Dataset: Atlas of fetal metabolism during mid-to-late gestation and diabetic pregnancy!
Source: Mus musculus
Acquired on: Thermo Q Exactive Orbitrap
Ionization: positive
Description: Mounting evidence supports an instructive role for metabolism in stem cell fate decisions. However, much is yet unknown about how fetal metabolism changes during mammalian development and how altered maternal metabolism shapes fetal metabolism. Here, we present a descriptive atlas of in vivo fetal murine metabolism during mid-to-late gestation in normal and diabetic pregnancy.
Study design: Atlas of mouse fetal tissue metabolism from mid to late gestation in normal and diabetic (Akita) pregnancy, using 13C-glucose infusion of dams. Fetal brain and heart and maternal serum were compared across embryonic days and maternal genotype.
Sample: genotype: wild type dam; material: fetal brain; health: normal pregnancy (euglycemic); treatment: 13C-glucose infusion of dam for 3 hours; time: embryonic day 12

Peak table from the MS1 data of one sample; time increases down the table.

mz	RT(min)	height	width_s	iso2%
174.123	12.62	5.8e4	22	-
229.154	12.62	2.0e4	35	-
117.102	12.62	1.1e4	59	-
262.143	12.62	1.0e4	161	-
99.055	12.62	9.3e3	323	-
200.128	12.62	9.1e3	156	-
172.109	12.62	8.7e3	16	-
184.133	12.62	8.1e3	317	-
366.039	12.67	9.1e4	29	-
407.053	12.67	1.8e4	29	-
382.013	12.67	1.5e4	29	-
464.017	12.67	1.1e4	13	-
212.010	12.72	9.8e4	39	-
388.021	12.72	2.2e4	29	-
423.030	12.72	1.3e4	26	-
415.210	12.72	9.1e3	63	-
428.035	12.72	7.5e3	56	-
226.107	12.72	7.3e3	36	-
289.053	12.78	1.6e4	19	-
249.066	12.78	1.5e4	23	-
173.128	12.78	9.7e3	476	-
175.146	12.83	8.8e4	43	-
175.141	12.83	7.7e4	13	-
212.124	12.83	3.3e4	19	-
124.041	12.83	1.4e4	369	-
200.164	12.83	1.1e4	462	-
709.646	12.83	6.8e3	19	-
158.092	12.88	1.6e5	16	-
175.099	12.88	4.4e4	26	-
125.038	12.88	1.5e4	434	-
147.168	12.88	9.4e3	96	-
187.107	12.88	8.3e3	128	-
198.097	12.88	8.0e3	67	-
169.086	12.88	7.1e3	60	-
144.138	12.88	7.0e3	158	-
386.205	12.94	2.5e5	29	4
175.112	12.94	2.0e5	29	-
175.178	12.94	1.6e5	20	-
137.070	12.94	6.7e4	10	-
157.170	12.94	6.2e4	72	-
175.106	12.94	4.6e4	33	-
253.095	12.94	2.0e4	33	-
710.219	12.94	1.5e4	64	-
212.050	12.94	1.4e4	52	-
73.064	12.94	1.1e4	73	-
468.242	12.94	9.7e3	339	-
295.118	12.94	9.3e3	23	-
118.051	12.94	8.9e3	66	-
200.183	12.94	8.6e3	346	-
180.101	12.94	8.6e3	98	-
182.117	12.94	7.6e3	36	-
240.112	12.94	6.5e3	20	-
219.082	12.99	1.3e5	26	-
219.108	12.99	6.4e4	23	-
238.114	12.99	6.3e4	26	-
349.229	12.99	5.7e4	19	-
70.065	12.99	5.1e4	23	-
371.211	12.99	4.0e4	16	-
254.091	12.99	3.6e4	26	-
295.077	12.99	2.8e4	26	-
165.067	12.99	2.2e4	386	-
235.056	12.99	2.0e4	20	-
317.059	12.99	2.0e4	23	-
235.097	12.99	1.5e4	20	-
157.108	12.99	1.3e4	29	-
277.072	12.99	1.3e4	23	-
393.193	12.99	1.2e4	13	-
313.074	12.99	1.1e4	16	-
243.073	12.99	9.1e3	70	-
157.122	12.99	8.7e3	359	-
160.133	12.99	8.5e3	369	-
140.021	12.99	7.9e3	298	-
183.097	12.99	7.7e3	36	-
392.286	12.99	6.5e3	40	-
175.108	13.05	8.3e4	39	-
175.135	13.05	6.9e4	23	-
175.103	13.05	6.4e4	23	-
237.080	13.05	3.7e4	29	-
130.097	13.05	3.3e4	36	-
213.074	13.05	2.9e4	23	-
212.117	13.05	2.0e4	53	-
259.074	13.05	1.9e4	23	-
179.090	13.05	1.9e4	23	-
408.187	13.05	1.7e4	20	-
391.051	13.05	1.5e4	30	-
159.095	13.05	1.3e4	29	-
175.161	13.05	1.2e4	26	-
183.101	13.05	1.1e4	89	-
96.957	13.05	1.1e4	305	-
201.159	13.05	1.1e4	135	-
141.091	13.05	1.0e4	353	-
317.046	13.05	1.0e4	26	-
187.096	13.05	8.9e3	193	-
124.043	13.05	8.6e3	33	-
134.081	13.05	7.3e3	322	-
253.146	13.05	7.3e3	287	-
297.056	13.05	7.3e3	16	-
319.029	13.05	7.1e3	20	-
103.087	13.05	6.0e3	23	-
175.131	13.10	4.3e4	36	-
175.076	13.10	1.3e4	33	-
87.079	13.10	1.2e4	23	-
178.986	13.10	1.0e4	84	-
185.117	13.10	7.5e3	211	-
170.092	13.10	6.5e3	37	-
164.128	13.10	6.1e3	36	-
167.147	13.10	6.0e3	27	-
314.178	13.10	6.0e3	33	-
175.181	13.16	1.8e5	43	-
175.094	13.16	1.8e5	36	-
175.055	13.16	9.4e4	16	-
175.149	13.16	5.1e4	33	-
255.097	13.16	4.0e4	33	-
175.100	13.16	2.3e4	20	-
275.090	13.16	2.0e4	273	-
217.949	13.16	1.5e4	257	-
212.111	13.16	1.4e4	125	-
400.886	13.16	1.2e4	68	-
264.158	13.16	8.1e3	298	-
250.179	13.16	7.6e3	245	-
206.102	13.16	7.2e3	283	-
137.071	13.21	2.2e5	30	-
291.067	13.21	1.6e4	273	-
277.198	13.21	8.9e3	333	-
139.111	13.21	8.3e3	23	-
318.937	13.21	8.2e3	198	-
195.064	13.21	8.2e3	339	-
193.001	13.21	6.9e3	174	-
354.284	13.21	6.5e3	37	-
203.006	13.27	2.2e4	203	-
215.015	13.27	1.2e4	164	-
354.034	13.27	8.2e3	110	-
118.053	13.27	7.7e3	17	-
249.195	13.27	7.2e3	75	-
82.014	13.27	6.2e3	258	-
198.007	13.27	5.8e3	73	-
288.252	13.27	5.6e3	27	-
406.221	13.27	5.6e3	36	-
212.014	13.32	7.0e4	17	-
166.064	13.32	2.8e4	434	-
322.909	13.32	1.1e4	131	-
313.982	13.32	1.1e4	106	-
198.123	13.32	9.6e3	502	-
218.138	13.32	8.6e3	296	-
217.179	13.32	8.1e3	46	-
176.961	13.32	7.7e3	171	-
165.070	13.32	7.5e3	314	-
268.893	13.32	6.3e3	27	-
177.148	13.32	5.7e3	75	-
226.179	13.32	5.1e3	188	-
212.176	13.38	7.1e4	68	-
252.162	13.38	1.6e4	30	-
212.078	13.38	1.4e4	146	-
223.954	13.38	1.3e4	222	-
212.114	13.38	1.2e4	14	-
212.069	13.38	1.2e4	69	-
621.316	13.38	1.1e4	87	-
180.904	13.38	7.4e3	110	-
240.170	13.38	6.8e3	299	-
286.200	13.38	5.3e3	94	-
81.045	13.38	4.9e3	31	-
212.131	13.44	4.5e4	34	-
175.055	13.44	4.1e4	20	-
218.984	13.44	1.2e4	232	-
239.931	13.44	8.9e3	272	-
422.865	13.44	5.7e3	23	-
151.086	13.44	5.7e3	292	-
179.010	13.44	5.5e3	30	-
213.123	13.44	5.4e3	147	-
451.118	13.49	6.6e4	20	-
189.124	13.49	3.2e4	17	-
473.100	13.49	2.9e4	20	-
189.122	13.49	1.0e4	24	-
222.920	13.49	7.8e3	226	-
158.921	13.49	7.7e3	166	-
167.106	13.49	6.6e3	279	-
252.130	13.49	6.2e3	17	-
242.906	13.49	6.1e3	69	-
214.179	13.49	5.7e3	250	-
142.948	13.55	5.7e4	311	-
189.162	13.55	4.2e4	24	-
189.108	13.55	2.4e4	24	-
400.222	13.55	1.7e4	27	-
396.914	13.55	1.3e4	78	-
201.972	13.55	1.3e4	152	-
391.959	13.55	1.1e4	85	-
233.098	13.55	9.5e3	27	-
172.108	13.55	8.9e3	34	-
225.122	13.55	7.5e3	254	-
233.124	13.55	5.3e3	14	-
244.033	13.55	5.2e3	34	-
218.895	13.55	5.1e3	14	-
190.131	13.61	6.5e4	27	-
144.113	13.61	4.2e4	27	-
211.116	13.61	3.3e4	24	-
220.924	13.61	1.6e4	207	-
171.088	13.61	7.6e3	44	-
118.072	13.61	7.6e3	51	-
198.943	13.61	7.4e3	101	-
215.076	13.61	6.9e3	285	-
